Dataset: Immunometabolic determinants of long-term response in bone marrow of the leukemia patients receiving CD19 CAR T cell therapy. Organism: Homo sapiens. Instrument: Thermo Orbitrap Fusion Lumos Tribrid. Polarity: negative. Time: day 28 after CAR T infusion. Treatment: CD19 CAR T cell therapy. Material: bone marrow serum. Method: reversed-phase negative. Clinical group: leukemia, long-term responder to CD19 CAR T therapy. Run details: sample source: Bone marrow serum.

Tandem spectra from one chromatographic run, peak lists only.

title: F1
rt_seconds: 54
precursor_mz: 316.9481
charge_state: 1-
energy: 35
mzs: [112.985]
intensities: [10000]

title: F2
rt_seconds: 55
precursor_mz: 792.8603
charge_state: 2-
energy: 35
mzs: [112.985, 180.973, 248.960, 316.947, 384.934, 452.922, 520.909, 588.896, 656.884, 724.871, 792.857, 860.844]
intensities: [10000, 1794, 7510, 5078, 4875, 3562, 2568, 1107, 488, 346, 293, 158]

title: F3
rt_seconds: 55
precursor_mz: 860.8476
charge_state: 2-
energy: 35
mzs: [112.985, 180.973, 248.960, 249.963, 316.947, 384.934, 452.922, 520.909, 588.896, 656.884, 724.871, 792.857, 860.845, 928.832, 996.819]
intensities: [10000, 1886, 7705, 116, 5708, 3394, 4863, 3240, 2275, 838, 563, 502, 453, 291, 202]

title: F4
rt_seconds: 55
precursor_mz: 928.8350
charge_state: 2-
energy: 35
mzs: [112.985, 178.293, 180.973, 248.960, 249.963, 316.947, 317.951, 384.934, 452.922, 520.908, 588.896, 656.883, 724.870, 792.857, 860.844, 928.831, 996.818, 1064.805, 1132.792]
intensities: [10000, 139, 1992, 8267, 110, 6162, 101, 4241, 3728, 5234, 3613, 1675, 811, 695, 652, 677, 437, 311, 214]

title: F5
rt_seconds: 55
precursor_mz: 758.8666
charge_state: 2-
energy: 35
mzs: [112.985, 113.989, 178.296, 180.972, 198.936, 199.069, 248.960, 249.963, 316.947, 317.950, 384.934, 385.937, 452.922, 453.925, 520.908, 521.912, 588.896, 589.900, 656.883, 657.887, 724.870, 725.873, 792.857, 860.844]
intensities: [10000, 210, 166, 1636, 146, 128, 6553, 269, 4858, 273, 2708, 160, 2227, 177, 1853, 183, 1788, 167, 1219, 149, 1000, 131, 621, 311]

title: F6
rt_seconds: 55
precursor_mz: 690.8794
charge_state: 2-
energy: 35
mzs: [112.985, 113.989, 178.295, 180.973, 198.936, 248.960, 249.963, 316.947, 317.951, 384.934, 452.922, 453.924, 520.909, 521.912, 588.896, 589.900, 656.883, 724.870, 792.857]
intensities: [10000, 135, 170, 1643, 100, 5835, 158, 4268, 177, 2312, 1953, 101, 1699, 121, 1404, 101, 698, 376, 170]

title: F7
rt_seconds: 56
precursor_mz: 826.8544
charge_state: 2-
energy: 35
mzs: [112.985, 113.989, 178.296, 180.973, 199.069, 248.960, 249.963, 316.947, 317.951, 384.934, 385.938, 452.922, 453.925, 520.909, 521.912, 588.897, 589.900, 656.884, 657.888, 724.871, 725.874, 792.858, 793.861, 860.845, 861.849, 928.833, 996.819]
intensities: [10000, 190, 256, 1765, 113, 7212, 300, 5356, 253, 3218, 184, 2488, 186, 2076, 155, 1842, 157, 1504, 168, 1331, 122, 1271, 187, 941, 145, 482, 231]

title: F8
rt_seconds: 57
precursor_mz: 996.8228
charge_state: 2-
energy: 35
mzs: [112.985, 178.299, 180.973, 248.960, 249.963, 316.947, 317.951, 384.934, 452.922, 520.909, 588.896, 656.884, 724.871, 792.858, 860.845, 928.832, 996.820, 1064.806, 1132.794, 1200.781, 1268.767, 1336.756]
intensities: [10000, 204, 2020, 9170, 129, 7505, 137, 4021, 4380, 4233, 4866, 2734, 1544, 1044, 834, 918, 989, 897, 587, 405, 254, 107]

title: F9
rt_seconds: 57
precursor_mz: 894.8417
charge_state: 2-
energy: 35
mzs: [112.985, 113.989, 149.615, 149.625, 149.635, 180.972, 199.069, 248.960, 249.963, 316.947, 317.950, 384.934, 385.937, 452.922, 453.925, 520.909, 521.912, 588.896, 589.899, 656.884, 657.886, 724.871, 725.874, 792.858, 793.861, 860.845, 861.848, 928.831, 929.835, 996.819, 997.820, 1064.806, 1065.807, 1132.793]
intensities: [10000, 209, 148, 162, 101, 1904, 134, 7632, 298, 5376, 250, 3730, 191, 2969, 170, 2394, 219, 1996, 159, 1444, 123, 1344, 133, 1505, 222, 1438, 228, 1130, 161, 864, 124, 432, 116, 182]

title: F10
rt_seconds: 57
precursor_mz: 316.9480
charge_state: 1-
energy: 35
mzs: [112.985]
intensities: [10000]

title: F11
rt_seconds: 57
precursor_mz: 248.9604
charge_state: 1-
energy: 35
mzs: [44.998, 112.985]
intensities: [10000, 3867]

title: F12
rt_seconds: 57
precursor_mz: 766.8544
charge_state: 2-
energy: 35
mzs: [112.985, 113.989, 178.296, 180.972, 222.961, 248.960, 249.963, 290.948, 316.947, 317.951, 358.935, 384.934, 385.938, 426.923, 452.922, 453.925, 468.896, 494.909, 520.909, 521.911, 536.883, 588.896, 589.899, 604.870, 656.883, 657.887, 672.857, 724.870, 725.873, 740.844, 792.857, 808.831, 860.844]
intensities: [10000, 209, 211, 1583, 338, 6167, 273, 465, 4592, 225, 136, 2537, 156, 335, 1941, 151, 112, 180, 1740, 119, 126, 1460, 137, 239, 975, 112, 203, 712, 101, 201, 485, 134, 230]

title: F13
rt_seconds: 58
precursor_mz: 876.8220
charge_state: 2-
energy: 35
mzs: [112.985, 149.609, 149.620, 149.630, 180.973, 213.085, 248.960, 316.947, 384.934, 400.909, 452.922, 468.896, 520.909, 536.882, 588.896, 604.870, 656.883, 672.858, 724.870, 740.846, 792.857, 808.832, 860.846, 876.819, 928.833]
intensities: [10000, 141, 246, 174, 1802, 175, 7617, 5649, 3613, 134, 4294, 463, 3337, 504, 1577, 383, 585, 224, 314, 110, 280, 166, 165, 125, 114]

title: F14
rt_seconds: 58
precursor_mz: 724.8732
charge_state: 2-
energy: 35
mzs: [112.985, 178.297, 180.973, 248.960, 316.947, 384.934, 452.922, 520.909, 588.896, 656.883, 724.871]
intensities: [10000, 180, 1823, 6353, 5684, 3042, 2771, 1249, 577, 302, 166]

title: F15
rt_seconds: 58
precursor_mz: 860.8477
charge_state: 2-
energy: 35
mzs: [112.985, 113.989, 178.292, 180.973, 248.960, 249.963, 316.947, 317.950, 384.934, 452.921, 520.908, 588.895, 656.883, 724.870, 792.856, 860.843, 928.830, 996.817]
intensities: [10000, 101, 150, 1890, 7876, 144, 6138, 141, 3457, 4810, 3357, 2373, 930, 694, 599, 546, 343, 218]

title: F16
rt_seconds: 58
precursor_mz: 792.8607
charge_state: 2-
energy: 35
mzs: [112.985, 178.299, 180.973, 248.960, 316.947, 384.934, 452.922, 520.909, 588.896, 656.884, 724.870, 792.857, 860.844]
intensities: [10000, 113, 1761, 7451, 5205, 4932, 3711, 2830, 1300, 557, 458, 411, 220]

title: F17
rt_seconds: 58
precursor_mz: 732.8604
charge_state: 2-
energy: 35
mzs: [112.985, 113.989, 149.620, 180.972, 248.960, 249.963, 316.947, 317.950, 384.934, 385.937, 452.922, 453.925, 468.896, 520.908, 521.912, 536.882, 588.896, 589.899, 604.870, 656.883, 657.887, 672.857, 724.870, 740.845, 792.857, 860.843]
intensities: [10000, 197, 109, 1708, 5957, 302, 4585, 247, 2404, 156, 2118, 143, 132, 1742, 139, 180, 1533, 135, 196, 919, 121, 225, 607, 177, 291, 116]

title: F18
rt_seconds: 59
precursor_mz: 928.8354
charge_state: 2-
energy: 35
mzs: [112.985, 178.291, 178.301, 180.973, 248.960, 249.963, 316.947, 317.950, 384.934, 385.937, 452.922, 453.926, 520.909, 521.913, 588.896, 656.884, 724.871, 792.858, 860.845, 861.848, 928.832, 996.819, 1064.806, 1132.794, 1200.779]
intensities: [10000, 120, 153, 2024, 8560, 127, 6206, 115, 4329, 105, 3777, 131, 4875, 111, 3450, 1763, 895, 861, 818, 108, 812, 589, 421, 238, 124]

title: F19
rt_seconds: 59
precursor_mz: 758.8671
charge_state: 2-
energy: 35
mzs: [112.985, 113.989, 178.296, 180.973, 248.960, 249.963, 316.947, 317.951, 384.934, 385.937, 452.922, 453.925, 520.909, 521.912, 588.896, 589.900, 656.884, 657.887, 724.871, 725.873, 792.858, 793.862, 860.844, 928.832]
intensities: [10000, 190, 145, 1660, 6787, 264, 5186, 289, 2981, 162, 2314, 142, 2075, 209, 1821, 179, 1355, 163, 994, 137, 744, 109, 330, 126]

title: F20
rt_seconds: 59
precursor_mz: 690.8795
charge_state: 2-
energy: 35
mzs: [112.985, 113.989, 178.293, 180.973, 248.960, 249.963, 316.947, 317.951, 384.934, 452.922, 453.925, 520.909, 521.912, 588.896, 656.883, 724.870, 792.857]
intensities: [10000, 159, 116, 1509, 6084, 165, 4441, 184, 2388, 2043, 104, 1732, 110, 1401, 781, 398, 142]

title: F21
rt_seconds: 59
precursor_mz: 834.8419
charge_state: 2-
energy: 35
mzs: [112.985, 113.989, 178.301, 180.973, 222.961, 248.960, 249.963, 290.948, 316.947, 317.951, 384.934, 385.938, 426.923, 452.922, 453.926, 494.910, 520.909, 521.913, 536.883, 588.896, 589.900, 604.871, 656.884, 657.887, 672.858, 724.871, 725.874, 740.845, 792.858, 793.861, 808.832, 860.845, 876.819, 928.832, 944.805, 996.820]
intensities: [10000, 207, 165, 1697, 158, 7256, 258, 325, 5186, 273, 2861, 155, 163, 2330, 208, 138, 1893, 126, 138, 1600, 114, 176, 1161, 144, 175, 1082, 115, 242, 972, 127, 317, 617, 266, 349, 119, 176]

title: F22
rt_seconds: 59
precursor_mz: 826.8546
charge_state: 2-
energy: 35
mzs: [112.985, 113.989, 178.294, 180.972, 248.960, 249.963, 316.947, 317.951, 384.934, 385.937, 452.922, 453.925, 520.908, 521.912, 588.896, 589.899, 656.883, 657.887, 724.870, 725.873, 792.857, 793.860, 860.844, 861.847, 928.831, 996.818, 1064.805]
intensities: [10000, 201, 229, 1748, 6978, 316, 5020, 217, 2952, 181, 2449, 221, 2073, 153, 1930, 155, 1405, 159, 1428, 142, 1267, 157, 947, 135, 540, 234, 121]

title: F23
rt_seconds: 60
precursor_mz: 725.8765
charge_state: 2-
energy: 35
mzs: [112.985, 113.989, 114.989, 149.593, 149.603, 149.612, 149.622, 149.632, 149.641, 178.299, 180.972, 181.976, 248.960, 249.963, 250.964, 316.947, 317.950, 318.951, 384.934, 385.937, 386.939, 452.921, 453.924, 454.925, 520.907, 521.911, 522.915, 588.895, 589.898, 590.900, 656.883, 657.886, 725.870]
intensities: [10000, 1259, 166, 121, 160, 341, 437, 293, 123, 118, 1423, 353, 5015, 1769, 274, 3738, 1998, 181, 1865, 1240, 107, 1440, 1229, 113, 679, 657, 105, 562, 268, 104, 227, 196, 116]

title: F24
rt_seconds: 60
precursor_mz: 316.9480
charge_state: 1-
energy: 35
mzs: [112.985]
intensities: [10000]

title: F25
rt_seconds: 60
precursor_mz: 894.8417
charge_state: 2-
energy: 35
mzs: [102.956, 112.985, 113.989, 149.603, 149.613, 149.623, 149.633, 149.642, 180.972, 248.960, 249.963, 316.947, 316.969, 317.950, 384.905, 384.934, 385.938, 452.922, 453.927, 520.909, 521.913, 588.896, 589.899, 656.884, 724.871, 725.876, 792.858, 793.863, 860.845, 861.847, 928.832, 929.839, 996.819, 997.825, 1064.806, 1132.792]
intensities: [128, 10000, 153, 179, 313, 360, 205, 112, 1746, 7856, 291, 5352, 112, 229, 122, 3291, 215, 2634, 122, 2073, 178, 1711, 182, 1246, 1240, 115, 1433, 194, 1218, 188, 922, 156, 581, 115, 307, 187]

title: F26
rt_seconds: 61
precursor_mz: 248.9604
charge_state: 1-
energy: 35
mzs: [44.998, 112.985]
intensities: [10000, 3904]

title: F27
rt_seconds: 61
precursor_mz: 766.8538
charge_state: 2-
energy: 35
mzs: [96.922, 102.956, 104.953, 112.985, 149.608, 149.618, 149.628, 180.972, 222.867, 228.902, 230.899, 232.896, 238.931, 240.928, 248.960, 288.858, 290.855, 296.889, 298.887, 300.884, 306.918, 308.915, 316.947, 358.842, 366.874, 384.934, 426.830, 434.862, 452.922, 494.817, 502.849, 520.909, 562.804, 588.897, 656.884, 724.871]
intensities: [1415, 2964, 2335, 10000, 614, 992, 781, 1669, 2166, 565, 2363, 900, 1494, 968, 5977, 685, 3232, 800, 2444, 748, 1008, 632, 4136, 1505, 1182, 2146, 1467, 817, 1569, 2346, 556, 1526, 1375, 1271, 814, 556]

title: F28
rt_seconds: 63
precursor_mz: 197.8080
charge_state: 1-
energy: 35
mzs: [160.841, 162.838, 197.807]
intensities: [3845, 10000, 1460]

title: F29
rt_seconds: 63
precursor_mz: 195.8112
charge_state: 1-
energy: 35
mzs: [59.013, 158.846, 160.841, 195.810]
intensities: [109, 214, 10000, 1030]

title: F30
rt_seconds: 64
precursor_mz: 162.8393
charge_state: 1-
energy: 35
mzs: [44.957, 44.998, 68.883, 94.924, 118.992, 120.857, 162.838]
intensities: [100, 201, 102, 1923, 167, 102, 10000]

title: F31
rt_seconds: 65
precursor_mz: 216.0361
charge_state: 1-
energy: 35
mzs: [55.890, 59.013, 104.038, 125.017, 125.872, 148.143]
intensities: [3591, 4106, 3569, 3806, 10000, 3872]

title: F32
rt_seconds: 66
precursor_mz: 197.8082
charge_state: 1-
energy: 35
mzs: [160.841, 162.838, 178.298, 197.807]
intensities: [3938, 10000, 134, 1960]

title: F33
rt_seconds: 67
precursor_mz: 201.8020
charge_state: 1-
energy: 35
mzs: [41.014, 131.082, 164.835, 166.832, 201.801]
intensities: [224, 123, 10000, 2988, 1444]

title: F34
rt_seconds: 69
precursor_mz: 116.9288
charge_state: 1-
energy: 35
mzs: [73.029, 99.925, 116.928]
intensities: [955, 10000, 5674]

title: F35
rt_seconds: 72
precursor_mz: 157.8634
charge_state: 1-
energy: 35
mzs: [41.998, 122.893, 125.872, 157.862]
intensities: [807, 2908, 10000, 3884]

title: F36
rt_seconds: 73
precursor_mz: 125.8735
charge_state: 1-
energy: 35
mzs: [49.437, 56.723, 57.975, 59.374, 64.471, 72.488, 96.704, 120.855, 125.873]
intensities: [4397, 4121, 7021, 4177, 3623, 4316, 3840, 4072, 10000]

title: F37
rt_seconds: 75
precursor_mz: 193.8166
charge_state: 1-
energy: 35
mzs: [44.998, 59.014, 157.864, 158.846, 193.815]
intensities: [283, 207, 171, 10000, 1170]

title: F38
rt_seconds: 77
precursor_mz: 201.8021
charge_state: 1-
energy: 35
mzs: [52.952, 74.024, 76.078, 162.104, 164.835, 166.832, 189.841, 193.149, 201.801]
intensities: [181, 435, 221, 188, 10000, 3196, 175, 194, 1401]

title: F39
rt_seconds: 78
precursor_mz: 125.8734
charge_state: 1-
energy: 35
mzs: [46.989, 53.986, 86.023, 125.872]
intensities: [3735, 3909, 3538, 10000]

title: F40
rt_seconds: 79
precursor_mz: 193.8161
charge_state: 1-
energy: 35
mzs: [40.989, 44.998, 49.038, 68.017, 70.884, 72.993, 158.846, 180.062, 193.815]
intensities: [308, 1013, 306, 326, 364, 473, 10000, 369, 1077]
